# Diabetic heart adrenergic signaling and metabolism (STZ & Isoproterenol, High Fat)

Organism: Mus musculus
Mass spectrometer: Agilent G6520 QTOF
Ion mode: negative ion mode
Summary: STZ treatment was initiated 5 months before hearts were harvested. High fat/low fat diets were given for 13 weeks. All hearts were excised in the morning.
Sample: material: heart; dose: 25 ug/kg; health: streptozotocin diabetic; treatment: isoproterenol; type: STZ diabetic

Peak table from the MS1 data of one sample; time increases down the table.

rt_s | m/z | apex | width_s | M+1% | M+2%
331 | 890.558 | 4.7e3 | 64 | - | -
331 | 744.514 | 2.3e3 | 58 | - | -
331 | 834.503 | 1.2e3 | 37 | - | -
332 | 820.523 | 9.5e2 | 9 | - | -
333 | 1130.556 | 1.3e3 | 33 | - | -
333 | 913.594 | 1.2e3 | 46 | - | -
333 | 473.161 | 1.1e3 | 19 | - | -
333 | 130.156 | 9.5e2 | 16 | - | -
334 | 292.155 | 2.4e3 | 35 | - | -
335 | 313.223 | 4.0e3 | 28 | - | -
336 | 751.504 | 3.2e3 | 19 | - | -
336 | 1108.574 | 1.3e3 | 37 | 97 | -
336 | 309.261 | 1.1e3 | 20 | - | -
336 | 720.442 | 1.0e3 | 76 | - | -
336 | 1131.558 | 8.8e2 | 29 | 90 | -
337 | 353.326 | 2.5e3 | 40 | - | -
337 | 326.019 | 1.4e3 | 31 | - | -
337 | 795.499 | 8.6e2 | 6 | - | -
338 | 436.080 | 1.9e3 | 29 | - | -
339 | 173.107 | 2.8e3 | 22 | - | -
339 | 761.547 | 2.2e3 | 65 | - | -
339 | 465.142 | 1.9e3 | 22 | - | -
339 | 805.523 | 1.7e3 | 82 | - | -
339 | 177.030 | 1.3e3 | 33 | - | -
339 | 478.063 | 1.2e3 | 40 | - | -
340 | 311.210 | 1.4e3 | 12 | - | -
340 | 314.224 | 1.0e3 | 22 | - | -
340 | 795.488 | 9.8e2 | 6 | - | -
341 | 919.594 | 3.0e3 | 41 | 61 | -
341 | 305.230 | 1.6e3 | 14 | - | -
341 | 287.144 | 1.2e3 | 9 | - | -
341 | 609.164 | 9.6e2 | 39 | - | -
341 | 349.103 | 8.5e2 | 8 | - | -
342 | 557.113 | 3.9e3 | 31 | 27 | -
342 | 304.038 | 2.3e3 | 40 | - | -
342 | 543.117 | 2.2e3 | 31 | - | -
342 | 359.102 | 8.9e2 | 44 | - | -
343 | 108.013 | 3.0e3 | 41 | - | -
343 | 581.206 | 1.7e3 | 34 | - | -
343 | 180.048 | 1.7e3 | 61 | - | -
343 | 257.164 | 8.9e2 | 10 | - | -
344 | 573.112 | 1.0e3 | 12 | - | -
344 | 680.593 | 9.6e2 | 7 | - | -
345 | 891.562 | 2.7e3 | 60 | - | -
345 | 239.066 | 2.4e3 | 9 | - | -
345 | 488.227 | 1.9e3 | 45 | - | -
345 | 872.592 | 1.1e3 | 9 | - | -
345 | 1110.580 | 9.0e2 | 33 | - | -
346 | 429.162 | 4.0e3 | 35 | - | -
346 | 327.013 | 3.7e3 | 44 | 19 | -
347 | 464.135 | 4.4e3 | 32 | - | -
347 | 696.231 | 1.7e3 | 28 | - | -
348 | 488.116 | 1.9e3 | 32 | - | -
348 | 115.052 | 1.1e3 | 21 | - | -
349 | 1048.598 | 2.7e3 | 34 | 70 | 23
349 | 892.551 | 2.3e3 | 72 | - | -
349 | 222.080 | 1.4e3 | 17 | - | -
349 | 1159.952 | 1.1e3 | 287 | - | -
349 | 847.590 | 9.8e2 | 16 | - | -
349 | 270.065 | 8.9e2 | 13 | - | -
349 | 203.989 | 8.5e2 | 7 | - | -
350 | 573.087 | 1.0e3 | 14 | - | -
350 | 287.148 | 8.8e2 | 12 | - | -
351 | 486.116 | 4.6e3 | 35 | 29 | -
351 | 718.212 | 1.9e3 | 31 | - | -
351 | 857.331 | 1.6e3 | 25 | 41 | -
351 | 343.105 | 1.2e3 | 36 | - | -
351 | 391.270 | 9.4e2 | 56 | - | -
351 | 906.549 | 9.0e2 | 32 | - | -
351 | 467.134 | 8.5e2 | 21 | - | -
352 | 647.215 | 2.2e3 | 33 | 34 | 49
352 | 1056.603 | 1.3e3 | 36 | 71 | -
352 | 806.516 | 1.2e3 | 8 | 50 | -
352 | 680.586 | 8.7e2 | 99 | - | -
352 | 502.090 | 8.7e2 | 38 | - | -
353 | 403.340 | 1.3e3 | 26 | - | -
354 | 289.041 | 3.1e3 | 34 | - | -
354 | 466.134 | 2.0e3 | 33 | - | -
354 | 429.354 | 1.6e3 | 29 | - | -
355 | 147.076 | 2.1e3 | 36 | - | -
355 | 625.235 | 1.8e3 | 27 | - | -
355 | 157.004 | 9.0e2 | 25 | - | -
356 | 745.468 | 1.5e3 | 8 | - | -
356 | 222.084 | 1.3e3 | 17 | - | -
356 | 769.505 | 1.1e3 | 16 | - | -
356 | 615.070 | 9.8e2 | 26 | - | -
356 | 241.201 | 8.7e2 | 18 | - | -
357 | 340.989 | 1.6e3 | 42 | - | -
357 | 722.455 | 1.3e3 | 18 | - | -
357 | 407.138 | 1.2e3 | 91 | - | -
357 | 1024.596 | 1.0e3 | 28 | - | -
357 | 239.146 | 8.3e2 | 20 | - | -
358 | 161.035 | 1.9e3 | 72 | - | -
358 | 845.524 | 1.7e3 | 13 | - | -
358 | 271.087 | 1.4e3 | 40 | - | -
359 | 239.064 | 3.1e3 | 75 | - | -
359 | 305.234 | 1.1e3 | 21 | - | -
359 | 620.573 | 1.0e3 | 106 | - | -
359 | 878.555 | 9.1e2 | 10 | - | -
360 | 285.085 | 2.5e3 | 126 | - | -
